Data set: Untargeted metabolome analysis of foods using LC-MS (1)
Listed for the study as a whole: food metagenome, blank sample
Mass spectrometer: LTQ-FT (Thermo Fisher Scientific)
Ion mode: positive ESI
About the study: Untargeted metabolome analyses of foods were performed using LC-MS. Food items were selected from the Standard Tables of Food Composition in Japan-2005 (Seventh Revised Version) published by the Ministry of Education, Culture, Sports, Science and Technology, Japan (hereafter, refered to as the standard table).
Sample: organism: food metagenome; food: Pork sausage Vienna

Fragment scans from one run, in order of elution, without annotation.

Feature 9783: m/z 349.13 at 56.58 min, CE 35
Tall (> 40 %):
167.0761
Medium (10–40 %):
195.0784
Short (≤ 10 %):
163.0070	331.2197

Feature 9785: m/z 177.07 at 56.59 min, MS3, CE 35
Tall (> 40 %):
144.8682

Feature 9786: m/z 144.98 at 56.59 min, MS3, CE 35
Tall (> 40 %):
116.8595
Short (≤ 10 %):
51.4030	135.1867

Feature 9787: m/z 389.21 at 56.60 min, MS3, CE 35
Tall (> 40 %):
371.2830
Short (≤ 10 %):
180.9940	193.2422

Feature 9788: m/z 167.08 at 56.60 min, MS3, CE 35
Tall (> 40 %):
107.2108	108.9049	151.9567
Medium (10–40 %):
122.9982

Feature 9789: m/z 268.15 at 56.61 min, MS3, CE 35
Tall (> 40 %):
212.1124
Short (≤ 10 %):
252.2134

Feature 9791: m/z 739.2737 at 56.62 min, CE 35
Tall (> 40 %):
432.3130
Short (≤ 10 %):
404.2310	414.2460

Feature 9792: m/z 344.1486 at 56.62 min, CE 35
Tall (> 40 %):
176.9726
Short (≤ 10 %):
144.9967

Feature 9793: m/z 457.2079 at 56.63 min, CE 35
Tall (> 40 %):
344.2666
Short (≤ 10 %):
296.1322	302.3084	369.1101	377.2850	378.0125	389.0176	410.8175	416.3839	428.1206	438.4852	439.3196	448.2797

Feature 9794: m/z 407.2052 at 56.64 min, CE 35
Tall (> 40 %):
389.1806
Short (≤ 10 %):
251.1479	371.2549	399.3265

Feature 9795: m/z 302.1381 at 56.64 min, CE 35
Tall (> 40 %):
284.1187
Short (≤ 10 %):
112.0170

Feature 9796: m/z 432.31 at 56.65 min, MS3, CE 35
Tall (> 40 %):
414.3388
Medium (10–40 %):
404.2127
Short (≤ 10 %):
372.2255	386.2573
